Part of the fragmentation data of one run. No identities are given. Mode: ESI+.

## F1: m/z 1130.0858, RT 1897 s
over 30%: 1112.4910, 574.9834, 547.1577 | 10 to 30%: 1050.8580, 1045.5287, 1043.4302, 900.3848, 862.0450, 837.4919, 813.6042, 785.8702 | up to 10%: 1125.3160, 1097.4891, 1092.6667, 1083.8967, 1068.3658, 1057.9963, 1035.6552, 992.8201, 860.6329, 674.1314, 521.9553

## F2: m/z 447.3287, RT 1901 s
over 30%: 432.4032, 430.4914, 429.3312, 391.2107, 307.2084, 289.1252, 229.1241, 228.1591, 141.1855 | 10 to 30%: 431.3834, 403.1086, 384.1800, 359.3020, 259.0412, 242.1771, 241.2586, 149.0360 | up to 10%: 438.9472, 417.2084, 411.3607, 389.1298, 303.3144

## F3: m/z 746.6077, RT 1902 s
over 30%: 184.0183 | 10 to 30%: 728.5900 | up to 10%: 729.6575, 714.5171, 702.3066, 687.3618, 662.0803, 661.2358, 656.6333, 648.6759, 606.3943, 605.4949, 588.3419, 522.4769, 465.3419

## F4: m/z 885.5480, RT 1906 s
over 30%: 228.2033, 227.2002, 184.0730 | 10 to 30%: 341.3044, 341.2465, 285.2212 | up to 10%: 866.4981, 826.5234, 802.1095, 702.5356, 625.5202, 577.8538, 535.9083, 436.7035, 283.0211, 267.2104, 255.2339, 185.0764, 167.9355, 144.8782, 138.0816, 136.1503

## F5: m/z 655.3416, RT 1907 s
over 30%: 655.3419, 599.2796 | 10 to 30%: 598.2767 | up to 10%: 623.3154, 543.2172, 542.2155, 448.1753, 369.2101, 368.2068, 367.2044, 339.1975, 338.1970, 337.1922, 313.1440, 312.1436, 311.1396, 298.1263, 297.1253, 284.1135, 283.1139, 282.1335, 281.1303

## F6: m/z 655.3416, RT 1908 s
over 30%: 599.2749 | 10 to 30%: 637.1840, 598.4004 | up to 10%: 638.0520, 623.3137, 610.3135, 600.1241, 597.6309, 595.3118, 570.2740, 554.5146, 543.2418, 542.3429, 449.2430, 312.2131

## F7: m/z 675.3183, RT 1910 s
over 30%: 675.3173, 184.0731 | 10 to 30%: 469.1511 | up to 10%: 407.1957, 377.1853, 367.2025, 185.0767, 124.9997

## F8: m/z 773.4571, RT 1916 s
over 30%: 755.6293, 714.6552, 184.0354 | 10 to 30%: 756.4978, 715.4834, 713.5208, 685.7385, 564.7297, 320.1351 | up to 10%: 771.2262, 766.2247, 675.5823, 673.6500, 633.5570, 632.5835, 553.4528, 538.8154, 533.5265, 519.3240, 511.4729, 464.2709, 185.0938

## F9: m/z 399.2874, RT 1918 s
over 30%: 299.1501 | 10 to 30%: 381.3239, 199.1016 | up to 10%: 371.6894, 343.3673, 339.0991, 255.2769

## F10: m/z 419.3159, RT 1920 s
over 30%: 360.8395, 149.0231, 117.0699 | up to 10%: 313.0454, 289.3015, 202.0103, 168.1322, 153.0010, 115.9032, 111.8960, 105.9045

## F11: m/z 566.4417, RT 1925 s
over 30%: 549.4725, 548.5230, 369.3407 | 10 to 30%: 547.8564, 531.3109, 508.4256 | up to 10%: 558.1045, 523.2764, 507.2929, 506.4198, 505.2128, 492.7173, 481.5396, 479.5024, 477.8148, 476.1368, 472.3367, 446.2995, 445.4108, 387.3738, 347.1966, 270.3112

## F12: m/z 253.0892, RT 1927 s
over 30%: 235.0775, 211.0298, 195.0365, 193.0120 | 10 to 30%: 225.1829, 217.1696, 207.1911, 197.1394, 176.8907, 174.9861 | up to 10%: 238.0602, 221.2201, 179.1531, 168.8737, 168.0294, 165.1073, 156.1795, 151.1515, 139.1553, 137.1133, 123.1667, 99.0175

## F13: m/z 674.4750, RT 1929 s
over 30%: 184.0222 | 10 to 30%: 657.5278, 615.6198 | up to 10%: 665.3383, 656.6193, 632.3704, 630.6122, 629.6622, 614.1655, 594.7661, 592.4107, 590.1122, 589.3503, 586.4478, 572.7787, 520.4705, 511.3639, 466.3567, 438.4091, 421.2777, 389.9224, 367.9510

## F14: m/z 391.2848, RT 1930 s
over 30%: 279.1080, 148.9576, 113.0627 | 10 to 30%: 261.0333, 166.9669 | up to 10%: 373.3146, 279.7131, 275.0679, 247.1364, 71.0887

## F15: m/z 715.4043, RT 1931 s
over 30%: 659.3406, 603.2783 | 10 to 30%: 715.4026, 547.2159 | up to 10%: 184.0732

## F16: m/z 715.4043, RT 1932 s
over 30%: 659.3588 | 10 to 30%: 603.3224

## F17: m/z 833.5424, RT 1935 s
over 30%: 815.5261, 770.5779 | 10 to 30%: 816.6956, 807.3225, 773.8898, 760.4624, 749.1346, 746.5952, 730.2240, 714.5374, 689.5944, 648.3851, 592.3240, 577.3081, 538.4769, 529.3671, 219.1133, 183.9985 | up to 10%: 798.6443, 775.4877, 570.3581, 356.2015

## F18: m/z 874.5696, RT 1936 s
over 30%: 856.6359, 789.5468, 787.5718, 689.7589 | 10 to 30%: 857.5951, 838.6194, 830.5808, 815.5137, 184.0376 | up to 10%: 867.1815, 866.0420, 852.7727, 842.5718, 829.7903, 806.9156, 800.6373, 790.2094, 786.5718, 776.6216, 754.6348, 508.5003, 395.2349

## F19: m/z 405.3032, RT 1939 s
over 30%: 387.1912, 289.1101, 275.1714, 261.1625, 247.0776, 141.0978 | 10 to 30%: 345.0538, 307.2323, 265.2182, 233.0853, 149.0669, 127.1464 | up to 10%: 388.1812, 373.3574, 363.1536, 361.8587, 361.0441, 349.2270, 319.2426, 293.1448, 237.2096, 113.1477

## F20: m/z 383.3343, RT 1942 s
over 30%: 365.3034 | 10 to 30%: 355.4388, 325.3164, 271.2021 | up to 10%: 366.4067, 323.1593, 313.2784, 309.2223, 273.2509, 257.2050, 253.1325, 247.2967, 245.0993, 243.2171, 239.2986, 219.2319, 207.2097, 193.1732, 189.1775, 177.2047, 175.1761, 157.1380

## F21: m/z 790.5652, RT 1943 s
over 30%: 772.7212, 731.5709, 605.6953, 183.9617 | 10 to 30%: 773.6860, 771.9753, 758.1926, 721.5349, 649.6691, 607.3315, 604.5120, 467.3201 | up to 10%: 755.0826, 730.3450, 697.4674, 534.2776, 463.7697, 461.3327, 432.1041, 406.2473, 258.0249, 185.0669

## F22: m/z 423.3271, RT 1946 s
over 30%: 406.2613, 405.3861 | 10 to 30%: 414.9070, 367.4495, 365.2510, 364.1346, 363.1780, 311.1355 | up to 10%: 413.8436, 395.4749, 385.0591, 381.2655, 366.2586, 349.1658, 339.1832, 338.1910, 336.6917, 335.3712, 292.0156, 265.2715, 253.1543, 95.1266

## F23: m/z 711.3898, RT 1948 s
over 30%: 693.6426, 692.9869, 683.1426, 655.4247, 651.4072, 626.3295, 495.4700, 425.4276 | 10 to 30%: 694.2806, 679.8185, 667.5087, 650.7207, 636.1603, 635.3812, 613.6870, 612.6622, 609.1177, 587.5426, 565.7108, 455.2955, 405.2166, 184.1643

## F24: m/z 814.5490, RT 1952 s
over 30%: 814.5468, 796.6686 | 10 to 30%: 797.4471, 770.5774, 755.6266, 729.5759, 727.5402, 634.4868, 207.9672, 184.0224 | up to 10%: 806.0953, 793.0735, 778.7089, 758.3049, 756.8191, 754.9971, 716.5199, 673.5703, 629.5422, 607.5619, 596.4233, 482.5028

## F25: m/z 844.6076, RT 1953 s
over 30%: 826.7397, 508.4160 | 10 to 30%: 844.5955, 808.6792, 659.7820, 184.0751 | up to 10%: 826.1307, 801.6097, 800.7916, 790.6178, 785.5555, 744.3525, 646.5984, 637.5670, 606.4835, 510.4989, 482.4357, 184.9979

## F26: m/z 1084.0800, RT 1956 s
over 30%: 1075.2123, 1072.6859, 1067.7996, 1066.9252, 1023.4644, 981.6700, 974.6172, 961.5507, 888.2272, 866.2305, 847.2946, 802.3779, 700.6313, 603.1436, 575.2584, 564.2369, 532.4559 | 10 to 30%: 1053.1310, 964.7936, 876.6198, 715.1021, 499.1805

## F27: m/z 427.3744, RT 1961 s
over 30%: 269.1649 | 10 to 30%: 287.1911, 128.9498 | up to 10%: 410.2710, 409.3296, 367.1651, 315.3257, 141.0877, 111.0241

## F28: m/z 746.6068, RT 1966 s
over 30%: 183.9579 | 10 to 30%: 728.5835 | up to 10%: 729.5812, 703.5326, 687.2930, 686.0818, 661.1976, 605.6198, 547.3400, 508.4358

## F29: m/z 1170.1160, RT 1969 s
over 30%: 1152.5621, 1138.0741, 1127.7368, 1109.9347, 1100.5187, 1088.9718, 1035.3921, 1029.3318, 1016.6495, 982.2323, 938.6389, 913.6796, 897.6525, 883.7994, 868.4927, 762.3735, 575.1943, 511.5300 | 10 to 30%: 1129.5585, 1049.8522, 661.2113, 381.1697

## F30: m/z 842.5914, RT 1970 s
over 30%: 824.5876 | 10 to 30%: 806.6970, 624.3676, 506.2250, 505.2314, 183.9979 | up to 10%: 825.2706, 783.5760, 782.6138, 755.5240, 742.6366, 657.7678, 646.3673, 632.5487, 606.4144, 518.6042, 482.4453, 458.3710, 457.3620, 408.2834, 407.2487, 406.1924

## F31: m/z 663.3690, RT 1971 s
over 30%: 605.3143, 495.2648, 184.0730 | 10 to 30%: 551.3264, 527.3019 | up to 10%: 582.2719, 554.6370, 475.1491, 439.2068, 399.1489, 393.0428, 281.1248, 269.1335, 238.2542, 225.0647, 219.9953

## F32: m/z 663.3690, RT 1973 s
over 30%: 645.3094, 607.4135, 605.2656, 603.6580, 527.2292 | 10 to 30%: 653.8367, 646.3363, 644.2089, 627.2925, 620.4199, 618.9617, 609.1264, 602.8997, 578.6898, 551.1179, 475.3143, 406.2584, 383.1809, 367.3194, 265.2534, 184.0987 | up to 10%: 374.1171

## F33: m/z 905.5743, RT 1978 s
over 30%: 888.8926, 887.5908, 846.6371, 820.5175, 645.5894, 551.0638 | 10 to 30%: 889.8608, 845.7399, 838.1151, 833.6689, 831.4116, 818.8408, 793.4619, 785.4847, 749.7825, 705.4738, 687.4980, 634.4581, 588.4011, 502.2762, 311.1128, 286.9421

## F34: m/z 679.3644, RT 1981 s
over 30%: 662.4612, 661.5797, 660.8328, 621.3576, 594.2574, 184.0541 | 10 to 30%: 670.5481, 623.3786, 619.3843, 607.5707, 605.3121, 587.5676, 574.3991, 529.2239 | up to 10%: 542.8109, 506.4427, 483.4079, 442.3659, 397.3328, 378.7056, 342.2019, 282.2704

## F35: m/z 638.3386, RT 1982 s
over 30%: 621.3101, 582.2441, 526.1823 | 10 to 30%: 581.2397, 394.0878, 393.0846, 184.0730 | up to 10%: 525.1811, 453.1166, 440.1228, 407.4759, 329.9490, 326.1511, 297.2126, 291.3552, 290.2686, 106.9153, 100.8902, 93.0561

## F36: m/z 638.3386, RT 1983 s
over 30%: 582.3842 | 10 to 30%: 581.6320 | up to 10%: 620.2903, 614.0312, 611.4514, 553.3064, 526.2294, 394.1640, 368.8572, 310.0613, 283.3469

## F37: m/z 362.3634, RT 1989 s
over 30%: 345.3672, 344.2257 | 10 to 30%: 302.0996, 270.2211 | up to 10%: 353.7358, 334.3901, 333.1814, 327.2819, 320.1010, 317.2937, 305.2606, 304.1252, 298.2543, 288.3609, 287.1158, 286.2485, 250.1753, 215.0302, 208.0164, 174.1907, 165.1537, 135.1767

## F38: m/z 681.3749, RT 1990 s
over 30%: 621.3092 | 10 to 30%: 262.2526 | up to 10%: 681.3676, 622.3132, 601.6150, 466.5216, 441.2937, 377.0888, 263.2567, 184.0733

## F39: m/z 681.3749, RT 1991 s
over 30%: 621.2881 | up to 10%: 672.3979, 664.5551, 663.4750, 662.7030, 645.5243, 622.3258, 500.5751, 262.3152

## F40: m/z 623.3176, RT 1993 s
over 30%: 623.3170 | 10 to 30%: 435.1597, 434.1575 | up to 10%: 567.2551, 511.1909, 433.1543, 379.0973, 378.0952, 377.0914, 322.0320, 321.0287, 296.1127, 295.1098, 247.0021, 246.0011, 244.9975, 239.0467, 223.0518, 190.1672, 189.1637, 148.1202, 147.1169

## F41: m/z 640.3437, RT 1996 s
over 30%: 623.3973 | 10 to 30%: 584.3185 | up to 10%: 631.3862, 622.3132, 604.5859, 602.5123, 581.9191, 557.2527, 540.1788, 538.5146, 527.1212, 518.4954, 500.2479, 440.1695, 434.2247, 433.2801, 416.0900, 364.2287, 283.2787, 258.9449, 234.1569, 209.0999

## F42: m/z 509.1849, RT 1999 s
over 30%: 453.1414 | 10 to 30%: 223.0146 | up to 10%: 397.0890, 279.0796

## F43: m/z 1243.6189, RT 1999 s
over 30%: 623.4131, 622.3729, 621.2966 | up to 10%: 1159.3931, 1013.5430, 886.6256, 882.5465, 571.5537, 566.4791, 565.2896, 564.4109, 535.9879, 508.9668, 448.9118

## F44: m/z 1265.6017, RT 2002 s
over 30%: 645.2910, 644.4030, 643.3951

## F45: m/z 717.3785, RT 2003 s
over 30%: 219.1744, 184.0730, 97.0760 | 10 to 30%: 217.1593, 163.1115 | up to 10%: 584.6963, 509.1477, 482.1841, 476.7431, 409.2469, 256.0502, 213.9404, 180.8399

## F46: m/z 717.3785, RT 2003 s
over 30%: 699.7427, 513.2368, 435.2131, 227.0200 | 10 to 30%: 674.8943, 669.3187, 655.4379, 653.5072, 649.9176, 639.2941, 634.2610, 621.4617, 573.4216, 523.7067, 483.1731, 478.2296, 451.3062, 341.2866, 265.0964, 263.7876 | up to 10%: 574.5994, 548.6772

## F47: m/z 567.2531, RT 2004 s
over 30%: 567.2538, 511.1904, 455.1280, 280.1172, 223.0513 | 10 to 30%: 510.1899, 454.1224, 379.0961, 378.0954, 337.1844, 336.1797, 281.1193, 279.1143, 273.2114, 272.2085, 271.2059, 225.0568, 224.0550, 216.1459, 215.1430, 159.0800 | up to 10%: 160.0829

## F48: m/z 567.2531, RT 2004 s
over 30%: 511.1758 | 10 to 30%: 567.2496, 510.2231, 336.1570 | up to 10%: 455.0533, 454.2345, 379.1856, 378.0944, 337.1317, 335.2523, 281.1696, 280.1422, 279.0569, 273.2646, 272.1717, 271.1820, 243.1477, 241.1991

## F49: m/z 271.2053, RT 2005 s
over 30%: 215.0972, 159.0997 | 10 to 30%: 187.1619 | up to 10%: 243.1594, 203.0482, 133.0314, 121.0984

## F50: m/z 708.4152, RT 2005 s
over 30%: 665.5767, 653.6692, 652.4469, 621.4475, 573.4699, 563.0543, 468.3046, 453.4426, 423.5096, 313.1856, 184.1209 | 10 to 30%: 641.3990, 637.2099, 383.3599, 379.1174, 350.9706, 245.2560 | up to 10%: 664.5782, 430.1594

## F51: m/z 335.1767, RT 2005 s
over 30%: 279.1090, 271.1856, 243.1597 | 10 to 30%: 223.0282 | up to 10%: 305.2010, 283.1395, 281.2502, 279.8155, 277.2224, 215.1299, 213.1715, 197.1053

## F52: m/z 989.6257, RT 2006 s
over 30%: 645.3323, 644.4075, 643.4525 | 10 to 30%: 980.4122, 971.0402, 957.4795, 916.0645, 904.4086, 667.6151 | up to 10%: 972.7324, 971.9272, 944.5254, 929.8944, 831.5177, 813.3806, 800.6580, 727.7195, 541.4827, 497.1113, 377.7977, 368.3875, 310.1713

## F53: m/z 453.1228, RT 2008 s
over 30%: 397.0315 | 10 to 30%: 222.9868 | up to 10%: 279.0584, 240.9896

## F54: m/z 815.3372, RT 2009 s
over 30%: 792.3120, 787.4611, 759.5741, 717.6873, 515.2203 | 10 to 30%: 711.4257, 691.9480, 575.6759, 503.4182, 203.9443, 184.0583

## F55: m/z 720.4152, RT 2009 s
over 30%: 703.6366, 702.1536, 621.5238, 575.4698, 515.2122, 454.7843 | 10 to 30%: 674.3696, 659.3635, 613.5157, 597.5404, 532.4025, 514.1177, 481.3689, 469.1921, 184.0379 | up to 10%: 707.4130, 669.2009, 661.2799, 579.1537, 560.7842

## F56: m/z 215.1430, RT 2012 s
over 30%: 159.0680 | 10 to 30%: 197.1292, 173.0956, 157.1728 | up to 10%: 146.9958, 109.1034, 57.0048

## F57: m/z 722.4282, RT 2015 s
over 30%: 664.5309, 659.3927, 623.3828, 496.4750, 478.5354, 184.0576 | 10 to 30%: 714.3287, 704.2391, 679.6127, 663.7190, 605.2810, 599.7164, 539.4592, 468.1581, 393.2724, 345.2165, 220.9417 | up to 10%: 625.5637, 624.7551, 538.4908, 399.2752, 185.1328

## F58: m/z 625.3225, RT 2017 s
over 30%: 625.3215, 437.1643, 436.1616, 435.1591 | 10 to 30%: 380.0988, 247.0016, 148.1200, 147.1167 | up to 10%: 434.1568, 381.1020, 379.0964, 324.0381, 323.0336, 322.0312, 248.0048, 246.0001, 244.9966, 241.0509, 225.0582, 224.0550, 190.1670, 149.1234

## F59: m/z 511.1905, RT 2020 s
over 30%: 455.1227 | 10 to 30%: 454.1416 | up to 10%: 453.2427, 399.0923, 281.1497, 280.0555, 279.1278, 224.9928, 223.9987, 222.9607

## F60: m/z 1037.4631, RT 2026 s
over 30%: 1019.6173, 1010.8551, 948.5909, 796.6660, 790.6438, 661.2230 | 10 to 30%: 1028.4869, 1020.4994, 1007.3398, 981.4574, 980.6465, 951.5079, 899.5643, 849.5914, 829.3722, 757.4678, 717.1034, 686.6693, 685.3853, 621.5538, 584.2785, 369.4301

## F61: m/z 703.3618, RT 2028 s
over 30%: 694.9420, 685.6317, 660.4225, 658.9435, 641.2294, 577.3990, 531.5223, 522.6798, 486.3525, 433.0260, 401.0193, 364.3600, 184.0267 | 10 to 30%: 675.0184, 661.3052, 644.7180, 643.4434, 635.1094, 585.0289, 549.6357, 512.3493, 464.4462

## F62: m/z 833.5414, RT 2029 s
over 30%: 815.8756, 777.3723, 774.8818, 746.4084 | 10 to 30%: 819.0228, 818.1394, 816.5677, 797.6636, 789.5208, 778.4879, 744.4177, 720.7860, 653.1747, 631.6319, 628.1412, 609.5681, 569.4423, 545.0746 | up to 10%: 764.8192, 725.6501, 699.6066, 695.7822

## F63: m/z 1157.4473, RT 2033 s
over 30%: 685.2307 | 10 to 30%: 1101.3832, 684.2344 | up to 10%: 683.2275, 509.1671, 481.0792

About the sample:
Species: Homo sapiens
Acquired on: LTQ Orbitrap Velos
Method: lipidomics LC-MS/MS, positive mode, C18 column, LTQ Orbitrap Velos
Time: 7 h
Strain: Calu-3
Extract: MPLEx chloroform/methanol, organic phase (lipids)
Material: cultured lung cells, lipid extract
Treatment: mock infection
Data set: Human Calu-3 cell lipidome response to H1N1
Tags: omics, lipidomics, H7N9
